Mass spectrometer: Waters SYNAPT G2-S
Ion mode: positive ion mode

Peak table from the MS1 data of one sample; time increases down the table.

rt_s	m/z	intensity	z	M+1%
452	969.528	5.8e4	1	48
452	668.332	5.6e4	2	68
452	712.357	5.5e4	2	85
452	947.546	5.5e4	1	56
452	545.811	5.4e4	2	60
452	523.799	3.9e4	2	78
452	1051.607	3.8e4	1	76
452	854.417	2.8e4	-	-
452	564.263	2.7e4	-	-
452	698.333	2.7e4	-	-
452	720.345	2.7e4	-	-
452	676.319	2.6e4	-	-
452	542.249	2.5e4	-	-
452	225.125	2.4e4	-	-
452	832.401	2.0e4	2	88
452	89.059	1.6e4	-	-
452	373.212	1.4e4	-	-
453	646.319	5.9e4	2	69
453	460.238	5.8e4	2	55
453	490.237	4.5e4	2	57
453	624.307	4.3e4	2	77
453	810.392	2.7e4	2	82
453	654.306	2.2e4	2	77
453	788.877	2.2e4	-	-
453	632.294	2.1e4	-	-
454	727.417	4.6e4	-	-
454	1093.547	4.4e4	1	70
454	1137.573	4.2e4	-	-
454	301.138	4.1e4	-	-
454	766.365	3.7e4	2	67
454	629.275	3.7e4	-	-
454	602.294	3.6e4	2	73
454	744.350	2.7e4	-	-
454	1181.598	2.6e4	-	-
454	580.282	2.5e4	-	-
454	625.384	1.9e4	-	-
454	149.022	1.5e4	-	-
454	678.318	1.4e4	-	-
454	1068.458	1.2e4	-	-
456	685.280	4.6e4	1	42
456	1049.522	4.6e4	1	73
456	1005.496	4.3e4	1	63
456	325.153	3.7e4	-	-
456	961.470	3.4e4	1	60
456	551.312	2.2e4	-	-
456	537.334	1.7e4	-	-
456	701.254	1.7e4	-	-
456	663.299	1.4e4	-	-
456	1055.446	1.3e4	-	-
457	369.137	6.7e4	-	-
457	546.285	6.5e4	-	-
457	561.254	5.9e4	-	-
457	567.325	5.1e4	-	-
457	584.351	4.6e4	-	-
457	351.628	4.3e4	-	-
457	463.264	2.8e4	-	-
457	917.448	2.7e4	1	55
457	507.288	2.5e4	-	-
457	540.325	2.2e4	-	-
457	517.228	1.9e4	-	-
457	523.299	1.8e4	-	-
457	363.651	1.7e4	-	-
457	360.131	1.3e4	-	-
457	696.289	1.1e4	-	-
457	265.003	1.1e4	-	-
457	689.782	9.7e3	-	-
457	1033.449	9.1e3	-	-
458	358.364	5.0e4	-	-
459	358.135	5.1e4	2	36
459	561.390	3.9e4	1	34
459	359.136	1.5e4	-	-
459	737.492	1.4e4	-	-
459	388.152	1.2e4	-	-
459	577.365	1.1e4	-	-
459	715.270	1.1e4	-	-
459	618.325	9.9e3	-	-
459	142.975	9.3e3	-	-
460	740.322	2.6e4	1	56
460	699.295	2.6e4	-	-
460	718.340	2.4e4	1	50
460	649.442	2.1e4	-	-
460	693.467	1.7e4	-	-
460	662.351	1.4e4	-	-
460	125.985	1.2e4	-	-
460	358.948	1.2e4	-	-
460	716.802	1.0e4	-	-
460	533.339	9.5e3	-	-
460	657.021	9.4e3	-	-
461	605.416	2.5e4	-	-
461	367.140	1.9e4	-	-
461	717.306	1.9e4	-	-
461	459.193	1.7e4	-	-
461	723.808	1.5e4	2	99
461	1082.472	1.2e4	-	-
461	675.338	1.2e4	-	-
461	621.391	1.0e4	-	-
461	645.333	8.6e3	-	-
462	517.365	2.8e4	1	33
462	714.314	2.7e4	-	-
462	1096.488	2.3e4	1	61
462	710.296	2.2e4	-	-
462	729.285	2.2e4	-	-
462	691.330	1.7e4	-	-
462	439.191	1.6e4	-	-
462	653.326	1.0e4	-	-
462	390.190	9.2e3	-	-
462	631.313	8.8e3	-	-
462	741.376	8.6e3	-	-
463	732.354	6.5e4	1	51
463	412.185	3.3e4	-	-
463	591.401	3.0e4	-	-
463	463.167	1.7e4	-	-
463	744.320	1.7e4	-	-
463	430.195	1.5e4	-	-
463	1114.499	1.4e4	-	-
464	431.216	7.3e4	1	38
464	459.324	6.5e4	-	-
464	415.298	6.5e4	-	-
464	750.366	5.7e4	1	49
464	503.349	5.5e4	-	-
464	429.314	4.3e4	1	24
464	547.375	4.1e4	-	-
464	371.272	4.0e4	-	-
464	415.172	4.0e4	2	62
464	473.339	3.4e4	1	27
464	730.815	2.8e4	2	142
464	770.311	2.8e4	1	50
464	465.167	2.8e4	-	-
464	772.346	2.8e4	1	55
464	409.170	2.7e4	-	-
464	773.380	2.6e4	1	51
464	1137.514	2.4e4	1	67
464	548.749	2.3e4	2	62
464	1061.480	2.2e4	1	68
464	467.203	2.0e4	-	-
464	475.298	1.9e4	-	-
464	1155.525	1.6e4	1	79
464	418.152	1.6e4	-	-
464	590.725	1.5e4	2	76
464	758.333	1.3e4	-	-
464	467.162	1.3e4	-	-
464	735.304	1.2e4	-	-
464	927.611	1.2e4	-	-
464	720.367	1.0e4	-	-
464	737.821	9.3e3	-	-
464	489.313	8.9e3	-	-
465	903.552	7.1e4	1	55
465	947.579	4.8e4	-	-
465	471.160	4.2e4	1	32
465	385.288	3.7e4	1	23
465	751.328	3.0e4	2	82
465	839.559	2.7e4	-	-
465	398.177	2.5e4	2	58
465	475.156	1.9e4	-	-
465	1077.458	1.8e4	-	-
465	883.585	1.8e4	-	-
465	406.252	1.6e4	-	-
465	1132.509	1.6e4	1	73
465	749.329	1.3e4	-	-
465	727.323	1.0e4	-	-
466	795.533	3.6e4	-	-
466	426.176	2.7e4	1	41
468	387.133	6.5e4	-	-
468	661.444	5.9e4	-	-
468	372.212	5.0e4	-	-
468	416.239	4.9e4	-	-
468	705.470	4.8e4	-	-
468	394.660	4.3e4	1	27
468	394.226	3.9e4	-	-
468	350.200	3.0e4	-	-
468	749.496	3.0e4	-	-
468	413.176	2.8e4	-	-
468	327.005	2.3e4	-	-
468	701.403	2.3e4	-	-
468	433.215	2.2e4	-	-
468	379.160	1.6e4	-	-
468	403.106	1.1e4	-	-
468	432.130	9.8e3	-	-
468	434.130	8.5e3	-	-
469	283.033	7.0e4	-	-
469	383.152	6.1e4	1	33
469	210.952	6.1e4	-	-
469	449.226	5.5e4	1	34
469	617.418	5.4e4	-	-
469	573.393	5.4e4	-	-
469	211.960	4.5e4	-	-
469	401.161	4.3e4	2	37
469	285.031	3.7e4	-	-
469	353.982	3.1e4	-	-
469	328.187	2.6e4	-	-
469	657.377	2.1e4	-	-
469	414.156	1.9e4	-	-
469	361.003	1.3e4	-	-
470	567.323	7.6e4	-	-
470	523.296	7.1e4	1	38
470	419.272	7.1e4	1	41
470	529.367	6.1e4	-	-
470	568.325	5.0e4	-	-
470	485.340	4.1e4	-	-
470	479.271	3.5e4	-	-
